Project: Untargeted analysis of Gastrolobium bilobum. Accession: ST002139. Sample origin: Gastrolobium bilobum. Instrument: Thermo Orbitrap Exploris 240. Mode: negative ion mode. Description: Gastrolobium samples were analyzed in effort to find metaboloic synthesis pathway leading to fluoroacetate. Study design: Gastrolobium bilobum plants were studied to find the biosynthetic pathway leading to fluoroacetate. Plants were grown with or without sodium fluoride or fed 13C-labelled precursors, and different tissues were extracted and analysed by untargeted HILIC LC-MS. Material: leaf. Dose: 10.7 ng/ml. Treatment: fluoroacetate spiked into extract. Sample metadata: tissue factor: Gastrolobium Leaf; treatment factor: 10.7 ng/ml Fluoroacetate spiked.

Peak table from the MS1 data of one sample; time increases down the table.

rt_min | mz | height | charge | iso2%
1.09 | 147.0299 | 4.9e5 | - | -
1.09 | 174.0169 | 3.6e5 | - | -
1.09 | 255.9366 | 1.9e5 | - | -
1.09 | 350.0334 | 1.4e5 | - | -
1.09 | 337.0190 | 1.3e5 | - | -
1.09 | 182.9939 | 1.2e5 | - | -
1.09 | 353.1090 | 1.7e5 | - | -
1.09 | 176.0282 | 1.6e5 | - | -
1.09 | 115.0037 | 3.0e5 | - | -
1.10 | 291.0352 | 1.1e5 | - | -
1.10 | 364.0522 | 3.1e5 | - | -
1.10 | 386.0564 | 1.1e5 | - | -
1.10 | 382.0627 | 1.7e5 | - | -
1.10 | 322.1145 | 1.4e5 | - | -
1.10 | 66.0098 | 1.2e5 | - | -
1.10 | 336.9990 | 2.0e5 | - | -
1.10 | 339.1048 | 1.8e5 | - | -
1.10 | 150.0561 | 1.7e5 | - | -
1.10 | 120.0316 | 1.6e5 | - | -
1.10 | 113.9901 | 1.3e5 | - | -
1.10 | 351.0569 | 1.2e5 | - | -
1.11 | 368.0623 | 1.4e5 | - | -
1.11 | 177.0404 | 2.7e5 | - | -
1.11 | 386.0729 | 5.0e5 | - | -
1.11 | 397.0445 | 1.3e5 | - | -
1.11 | 202.0851 | 1.0e5 | - | -
1.11 | 75.0087 | 9.6e4 | - | -
1.11 | 102.0197 | 8.7e4 | - | -
1.12 | 281.0514 | 2.2e5 | - | -
1.12 | 308.9840 | 6.9e4 | - | -
1.12 | 223.0459 | 4.7e5 | - | -
1.12 | 280.0311 | 2.2e5 | - | -
1.12 | 128.9596 | 1.2e5 | - | -
1.12 | 387.0761 | 1.1e5 | - | -
1.12 | 227.0078 | 1.0e5 | - | -
1.12 | 226.0124 | 8.8e4 | - | -
1.12 | 449.2032 | 7.5e4 | - | -
1.12 | 224.8035 | 8.1e4 | - | -
1.13 | 227.0112 | 1.4e5 | - | -
1.13 | 163.0248 | 1.2e5 | - | -
1.13 | 88.0040 | 9.7e4 | - | -
1.13 | 435.9580 | 9.0e4 | - | -
1.13 | 228.0838 | 8.1e4 | - | -
1.13 | 244.9855 | 6.9e4 | - | -
1.13 | 66.0098 | 1.1e5 | - | -
1.13 | 173.0455 | 1.1e5 | - | -
1.13 | 321.0465 | 6.7e4 | - | -
1.13 | 423.1793 | 4.7e4 | - | -
1.13 | 240.0359 | 1.9e5 | - | -
1.13 | 257.9868 | 8.3e4 | - | -
1.13 | 434.0940 | 2.1e5 | - | -
1.13 | 257.0228 | 9.0e4 | - | -
1.13 | 63.5042 | 6.9e4 | - | -
1.14 | 254.0013 | 2.1e5 | - | -
1.14 | 242.0670 | 1.8e5 | - | -
1.14 | 253.9930 | 1.2e5 | - | -
1.14 | 213.0166 | 1.0e5 | - | -
1.14 | 433.2081 | 2.8e5 | 1 | -
1.14 | 197.0068 | 6.1e4 | - | -
1.14 | 369.0861 | 1.0e5 | - | -
1.14 | 280.9157 | 1.2e5 | - | -
1.14 | 291.9474 | 5.7e4 | - | -
1.15 | 289.9240 | 8.2e4 | - | -
1.15 | 551.2710 | 2.8e5 | 1 | -
1.15 | 450.1980 | 2.0e5 | - | -
1.15 | 306.0472 | 5.3e4 | - | -
1.15 | 272.0260 | 3.4e5 | - | -
1.15 | 568.2608 | 1.7e5 | 1 | -
1.15 | 307.9348 | 1.6e5 | - | -
1.15 | 390.8704 | 6.2e4 | - | -
1.15 | 262.9052 | 6.3e4 | - | -
1.15 | 325.9010 | 6.2e4 | - | -
1.15 | 132.8678 | 5.1e5 | - | -
1.15 | 304.0287 | 8.7e4 | - | -
1.15 | 316.7390 | 5.9e4 | - | -
1.15 | 356.8952 | 4.7e4 | - | -
1.16 | 245.0069 | 1.1e5 | - | -
1.16 | 340.9214 | 1.0e5 | - | -
1.16 | 287.1501 | 9.7e4 | - | -
1.16 | 395.1554 | 7.8e4 | - | -
1.16 | 144.9433 | 6.1e4 | - | -
1.17 | 233.9363 | 6.8e4 | - | -
1.17 | 317.0879 | 1.4e5 | - | -
1.17 | 129.9758 | 8.5e4 | - | -
1.17 | 180.8130 | 5.6e4 | - | -
1.17 | 412.1456 | 5.2e4 | - | -
1.17 | 407.0518 | 1.4e5 | - | -
1.17 | 68.9958 | 8.7e4 | - | -
1.18 | 383.9903 | 8.4e4 | - | -
1.18 | 173.0055 | 4.7e4 | - | -
1.18 | 417.0787 | 2.1e5 | - | -
1.18 | 441.1613 | 1.6e5 | - | -
1.18 | 342.9870 | 1.4e5 | - | -
1.18 | 358.0585 | 9.2e4 | - | -
1.18 | 291.0724 | 7.0e4 | - | -
1.18 | 311.0498 | 6.1e4 | - | -
1.18 | 459.1553 | 5.5e4 | - | -
1.18 | 302.0456 | 5.0e4 | - | -
1.18 | 227.0580 | 1.1e5 | - | -
1.18 | 343.1075 | 7.4e4 | - | -
1.18 | 196.0543 | 5.3e4 | - | -
1.19 | 290.0714 | 3.1e5 | - | -
1.19 | 436.8748 | 9.7e4 | - | -
1.19 | 323.0232 | 7.5e4 | - | -
1.19 | 146.0347 | 5.0e4 | - | -
1.19 | 149.0455 | 4.1e5 | - | -
1.19 | 439.1818 | 1.0e5 | - | -
1.19 | 456.1726 | 8.8e4 | - | -
1.19 | 143.0350 | 6.8e4 | - | -
1.20 | 155.8742 | 1.9e5 | - | -
1.20 | 391.1362 | 6.4e4 | - | -
1.20 | 418.8642 | 4.8e4 | - | -
1.20 | 348.0935 | 5.3e4 | - | -
1.20 | 315.0853 | 8.8e4 | - | -
1.20 | 190.9345 | 5.5e4 | - | -
1.20 | 188.9418 | 5.4e4 | - | -
1.20 | 145.9417 | 5.4e4 | - | -
1.20 | 235.9972 | 4.9e4 | - | -
1.20 | 82.9719 | 4.9e4 | - | -
1.21 | 339.0933 | 4.4e5 | 1 | -
1.21 | 68.9958 | 7.0e4 | - | -
1.21 | 131.0350 | 6.3e4 | - | -
1.21 | 353.8490 | 5.2e4 | - | -
1.21 | 325.1141 | 3.7e5 | 1 | -
1.21 | 393.1015 | 7.3e4 | - | -
1.21 | 212.0412 | 1.6e5 | - | -
1.21 | 496.2400 | 1.0e5 | - | -
1.21 | 479.2497 | 7.3e4 | - | -
1.21 | 539.2133 | 4.8e4 | - | -
1.21 | 192.9287 | 1.7e5 | - | -
1.21 | 185.0222 | 1.3e5 | - | -
1.21 | 168.8871 | 1.0e5 | - | -
1.21 | 239.9035 | 1.0e5 | - | -
1.22 | 146.9660 | 4.0e5 | - | -
1.22 | 253.0314 | 3.2e5 | - | -
1.22 | 325.0777 | 1.3e5 | - | -
1.22 | 188.8946 | 7.6e4 | - | -
1.22 | 144.9433 | 6.1e4 | - | -
1.22 | 187.0194 | 5.0e4 | - | -
1.22 | 162.9398 | 4.7e4 | - | -
1.22 | 157.8719 | 1.1e5 | - | -
1.22 | 133.0507 | 5.7e4 | - | -
1.22 | 80.0016 | 5.6e4 | - | -
1.22 | 189.8525 | 5.1e4 | - | -
1.22 | 186.8976 | 1.3e5 | - | -
1.22 | 248.9218 | 1.1e5 | - | -
1.22 | 215.8803 | 9.2e4 | - | -
1.22 | 191.9320 | 7.5e4 | - | -
1.23 | 243.8993 | 4.1e5 | - | -
1.23 | 212.8847 | 1.9e5 | - | -
1.23 | 447.0933 | 1.4e5 | 1 | -
1.23 | 277.0397 | 1.1e5 | - | -
1.23 | 240.9021 | 9.3e4 | - | -
1.23 | 124.9840 | 8.1e4 | - | -
1.23 | 195.9060 | 5.6e4 | - | -
1.23 | 547.1567 | 5.2e4 | - | -
1.23 | 147.0663 | 2.8e5 | - | -
1.23 | 425.1948 | 1.7e5 | 1 | -
1.23 | 263.0386 | 1.1e5 | - | -
1.23 | 510.0888 | 7.5e4 | - | -
1.23 | 245.8948 | 1.7e5 | - | -
1.23 | 188.9331 | 1.3e5 | - | -
1.23 | 503.2113 | 9.5e4 | - | -
1.23 | 163.9288 | 6.7e4 | - | -
1.23 | 240.0361 | 5.1e4 | - | -
1.23 | 196.0544 | 5.0e4 | - | -
1.23 | 50.2463 | 4.9e4 | - | -
1.23 | 258.0255 | 3.3e5 | - | -
1.23 | 148.9188 | 4.9e4 | - | -
1.24 | 84.0091 | 1.1e5 | - | -
1.24 | 325.1506 | 6.0e4 | - | -
1.24 | 161.8846 | 4.8e4 | - | -
1.24 | 189.9315 | 1.4e5 | - | -
1.24 | 129.9364 | 9.9e4 | - | -
1.24 | 213.8831 | 9.0e4 | - | -
1.24 | 467.1961 | 5.3e4 | - | -
1.24 | 379.0996 | 6.1e4 | - | -
1.24 | 209.9190 | 6.0e4 | - | -
1.24 | 267.9543 | 5.2e4 | - | -
1.24 | 122.0248 | 1.8e5 | - | -
1.24 | 314.0519 | 1.7e5 | - | -
1.24 | 449.2029 | 1.0e5 | - | -
1.24 | 254.0014 | 8.4e4 | - | -
1.24 | 226.9093 | 8.4e4 | - | -
1.24 | 298.0779 | 6.8e4 | - | -
1.25 | 224.9088 | 2.2e5 | - | -
1.25 | 340.1249 | 1.5e5 | - | -
1.25 | 236.8304 | 5.5e4 | - | -
1.25 | 326.1093 | 1.0e5 | - | -
1.25 | 326.8299 | 5.7e4 | - | -
1.25 | 129.0193 | 4.3e5 | - | -
1.25 | 377.1089 | 2.0e5 | - | -
1.25 | 394.0989 | 1.9e5 | - | -
1.25 | 68.9959 | 1.0e5 | - | -
1.25 | 281.0879 | 5.6e4 | - | -
1.25 | 207.9186 | 2.8e5 | - | -
1.25 | 466.1929 | 1.4e5 | - | -
1.25 | 506.1878 | 1.4e5 | 1 | -
1.25 | 331.1034 | 1.1e5 | - | -
1.25 | 309.1192 | 7.7e4 | - | -
1.25 | 541.2422 | 6.0e4 | - | -
1.26 | 478.1567 | 2.9e5 | 1 | -
1.26 | 551.2707 | 2.7e5 | 1 | -
1.26 | 461.1665 | 2.0e5 | 1 | -
1.26 | 489.1979 | 5.8e4 | - | -
1.26 | 281.9500 | 5.2e4 | - | -
1.26 | 210.8673 | 4.7e4 | - | -
1.26 | 441.1613 | 1.6e5 | - | -
1.26 | 159.8868 | 8.1e4 | - | -
1.26 | 353.8487 | 5.8e4 | - | -
1.26 | 146.9234 | 8.8e4 | - | -
1.26 | 458.1516 | 3.9e5 | 1 | -
1.26 | 568.2611 | 3.4e5 | 1 | -
1.26 | 323.1349 | 1.6e5 | - | -
1.26 | 431.1327 | 8.1e4 | - | -
1.26 | 275.8796 | 5.8e4 | - | -
1.27 | 495.1470 | 1.0e5 | - | -
1.27 | 338.8594 | 8.9e4 | - | -
1.27 | 102.9488 | 1.3e5 | - | -
1.27 | 197.0092 | 6.9e4 | - | -
1.27 | 565.2861 | 5.2e4 | - | -
1.27 | 456.1724 | 1.5e5 | - | -
1.27 | 305.0225 | 4.8e4 | - | -
1.27 | 328.1250 | 7.4e4 | - | -
1.27 | 235.9261 | 3.4e5 | - | -
1.27 | 281.0514 | 1.2e5 | - | -
1.27 | 439.1828 | 1.2e5 | - | -
1.28 | 457.1754 | 5.1e4 | - | -
1.28 | 487.1246 | 5.9e4 | - | -
1.28 | 145.9418 | 5.8e4 | - | -
1.28 | 385.8451 | 5.6e4 | - | -
1.28 | 408.8233 | 4.7e4 | - | -
1.28 | 189.8525 | 4.6e4 | - | -
1.28 | 189.0768 | 1.4e5 | - | -
1.28 | 227.0029 | 5.9e4 | - | -
1.28 | 325.1842 | 4.6e4 | - | -
1.28 | 359.1116 | 3.8e5 | 1 | 29
1.28 | 136.9098 | 6.2e4 | - | -
1.28 | 539.2134 | 5.2e4 | - | -
1.28 | 404.8461 | 5.0e4 | - | -
1.29 | 437.1276 | 3.9e5 | 1 | -
1.29 | 336.8588 | 2.2e5 | - | -
1.29 | 388.8416 | 6.1e4 | - | -
1.29 | 195.8552 | 5.9e4 | - | -
1.29 | 161.0819 | 1.6e5 | - | -
1.29 | 194.9243 | 7.1e4 | - | -
1.29 | 153.9000 | 6.7e4 | - | -
1.29 | 311.1348 | 6.5e4 | - | -
1.29 | 209.0666 | 5.7e4 | - | -
1.29 | 376.8125 | 6.2e4 | - | -
1.30 | 99.0087 | 5.4e5 | - | -
1.30 | 89.0244 | 5.2e5 | - | -
1.30 | 283.0420 | 8.6e4 | - | -
1.30 | 68.9958 | 1.2e5 | - | -
1.30 | 362.1097 | 1.1e5 | - | -
1.30 | 190.8883 | 7.7e4 | - | -
1.30 | 271.9213 | 5.6e4 | - | -
1.30 | 146.0346 | 6.1e4 | - | -
1.30 | 326.9032 | 5.0e4 | - | -
1.30 | 360.0549 | 6.0e5 | 1 | -
1.30 | 284.0356 | 2.9e5 | - | -
1.30 | 379.0996 | 2.1e5 | - | -
1.30 | 451.2015 | 2.1e5 | 1 | 27
1.30 | 444.1723 | 1.9e5 | - | -
1.30 | 515.1384 | 5.3e4 | - | -
1.31 | 427.1819 | 1.4e5 | - | -
1.31 | 410.0516 | 1.0e5 | - | -
1.31 | 187.8887 | 6.6e4 | - | -
1.31 | 364.0886 | 4.0e5 | 1 | -
1.31 | 423.1790 | 1.9e5 | 1 | -
1.31 | 350.0729 | 1.5e5 | - | -
1.31 | 68.0016 | 1.4e5 | - | -
1.31 | 501.1954 | 8.3e4 | - | -
1.31 | 184.8898 | 5.5e4 | - | -
1.32 | 478.1567 | 3.2e5 | 1 | -
1.32 | 461.1664 | 2.0e5 | 1 | -
1.32 | 93.0206 | 1.4e5 | - | -
1.32 | 495.1468 | 1.1e5 | - | -
1.32 | 68.9958 | 9.8e4 | - | -
1.32 | 436.0733 | 7.2e4 | - | -
1.32 | 491.2133 | 5.4e4 | - | -
1.32 | 356.1199 | 1.4e5 | - | -
1.32 | 505.2294 | 1.2e5 | 1 | -
1.32 | 288.9289 | 9.0e4 | - | -
1.32 | 339.1296 | 9.0e4 | - | -
1.32 | 451.1374 | 5.8e4 | - | -
1.32 | 235.9189 | 4.6e4 | - | -
1.32 | 161.0092 | 1.8e5 | - | -
1.32 | 185.0067 | 8.6e4 | - | -
1.32 | 299.8661 | 6.0e4 | - | -
1.32 | 175.0612 | 4.7e4 | - | -
1.32 | 208.9123 | 1.2e5 | - | -
1.32 | 119.0236 | 8.6e4 | - | -
1.32 | 227.0019 | 4.7e4 | - | -
1.33 | 189.0041 | 4.7e5 | - | -
1.33 | 255.8222 | 2.7e5 | - | -
1.33 | 257.8193 | 2.6e5 | - | -
1.33 | 310.0499 | 2.4e5 | - | -
1.33 | 259.8161 | 9.9e4 | - | -
1.33 | 214.9178 | 8.7e4 | - | -
1.33 | 244.8892 | 8.7e4 | - | -
1.33 | 263.8893 | 8.0e4 | - | -
1.33 | 205.9942 | 7.0e4 | - | -
1.33 | 257.0280 | 7.0e4 | - | -
1.33 | 348.8589 | 6.9e4 | - | -
1.33 | 216.9152 | 6.1e4 | - | -
1.33 | 251.9995 | 5.3e4 | - | -
1.33 | 219.8454 | 4.6e4 | - | -
1.33 | 59.0138 | 2.5e5 | - | -
1.33 | 269.9110 | 9.0e4 | - | -
1.33 | 199.9418 | 7.3e4 | - | -
1.33 | 202.0180 | 6.9e4 | - | -
1.33 | 381.0310 | 6.8e4 | - | -
1.33 | 297.8690 | 6.7e4 | - | -
1.33 | 357.8803 | 5.8e4 | - | -
1.33 | 197.8080 | 5.6e4 | - | -
1.33 | 296.0341 | 5.5e4 | - | -
1.33 | 365.1198 | 4.7e4 | - | -
1.33 | 288.9653 | 1.2e5 | - | -
1.33 | 257.9473 | 9.4e4 | - | -
1.33 | 354.1122 | 4.7e4 | - | -
1.33 | 206.9153 | 3.2e5 | - | -
1.33 | 301.0153 | 1.8e5 | - | -
1.33 | 242.8920 | 1.3e5 | - | -
1.33 | 254.0218 | 1.2e5 | - | -
1.33 | 261.8923 | 1.2e5 | - | -
1.33 | 311.0511 | 7.0e4 | - | -
1.33 | 315.8334 | 5.4e4 | - | -
1.33 | 296.9302 | 4.9e4 | - | -
1.34 | 216.9441 | 4.7e5 | - | -
1.34 | 291.0357 | 9.0e4 | - | -
1.34 | 231.0122 | 7.0e4 | - | -
1.34 | 159.8787 | 5.2e4 | - | -
1.34 | 295.0307 | 4.7e5 | - | -
1.34 | 297.0464 | 1.8e5 | - | -
1.34 | 297.0828 | 1.2e5 | - | -
1.34 | 202.9286 | 1.1e5 | - | -
1.34 | 284.9316 | 9.9e4 | - | -
1.34 | 425.1302 | 9.4e4 | - | -
1.34 | 185.9260 | 6.7e4 | - | -
1.34 | 427.1610 | 6.5e4 | - | -
1.34 | 421.0965 | 5.9e4 | - | -
1.34 | 274.9497 | 5.4e4 | - | -
1.34 | 353.1090 | 3.2e5 | - | -
1.34 | 362.8746 | 1.5e5 | - | -
1.34 | 73.0295 | 1.3e5 | - | -
1.34 | 192.8997 | 8.9e4 | - | -
1.34 | 201.9970 | 7.1e4 | - | -
1.34 | 236.8305 | 5.6e4 | - | -
1.34 | 476.1856 | 5.3e4 | - | -
1.34 | 343.0800 | 1.3e5 | - | -
1.34 | 214.9964 | 9.9e4 | - | -
1.34 | 351.0570 | 6.0e4 | - | -
1.34 | 455.1769 | 5.1e4 | - | -
1.35 | 297.1191 | 3.5e5 | 1 | -
1.35 | 159.0299 | 2.1e5 | - | -
1.35 | 293.0491 | 1.8e5 | - | -
1.35 | 68.9958 | 1.0e5 | - | -
1.35 | 217.0298 | 6.9e4 | - | -
1.35 | 289.0873 | 5.4e4 | - | -
1.35 | 242.0518 | 5.8e5 | 1 | -
1.35 | 314.1093 | 4.9e5 | 1 | -
1.35 | 242.0154 | 3.0e5 | - | -
1.35 | 366.8571 | 9.8e4 | - | -
1.35 | 492.1360 | 9.3e4 | - | -
1.35 | 227.0545 | 7.3e4 | - | -
1.35 | 475.1464 | 6.6e4 | - | -
1.35 | 472.1675 | 6.2e4 | - | -
1.35 | 343.0459 | 5.2e4 | - | -
1.35 | 493.1761 | 4.6e4 | - | -
1.35 | 287.0904 | 1.6e5 | - | -
1.35 | 365.1065 | 9.0e4 | - | -
1.35 | 519.1717 | 8.9e4 | - | -
1.35 | 505.1565 | 6.8e4 | - | -
1.35 | 208.0615 | 6.4e4 | - | -
1.35 | 146.9386 | 5.7e5 | - | -
1.35 | 437.1220 | 2.6e5 | 1 | 35
1.35 | 215.0328 | 1.8e5 | - | -
1.35 | 224.0048 | 1.7e5 | - | -
1.35 | 311.1348 | 1.5e5 | - | -
1.35 | 179.0561 | 1.3e5 | - | -
1.35 | 138.8601 | 1.1e5 | - | -
1.35 | 515.1382 | 7.6e4 | - | -
1.35 | 301.1060 | 6.9e4 | - | -
1.35 | 149.0455 | 6.1e4 | - | -
1.35 | 401.1455 | 5.2e4 | - | -
1.36 | 189.0768 | 2.1e5 | - | -
1.36 | 453.1980 | 1.1e5 | - | -
1.36 | 143.8652 | 9.2e4 | - | -
1.36 | 470.1877 | 7.8e4 | - | -
1.36 | 311.1688 | 7.1e4 | - | -
1.36 | 328.1248 | 1.2e5 | - | -
1.36 | 232.7638 | 5.4e4 | - | -
1.36 | 466.1932 | 5.3e4 | - | -
1.36 | 293.0127 | 1.0e5 | - | -
1.36 | 190.8585 | 7.5e4 | - | -
1.36 | 197.8522 | 6.9e4 | - | -
1.36 | 241.0721 | 5.2e4 | - | -
1.36 | 188.8877 | 4.8e4 | - | -
1.37 | 245.9843 | 1.4e5 | - | -
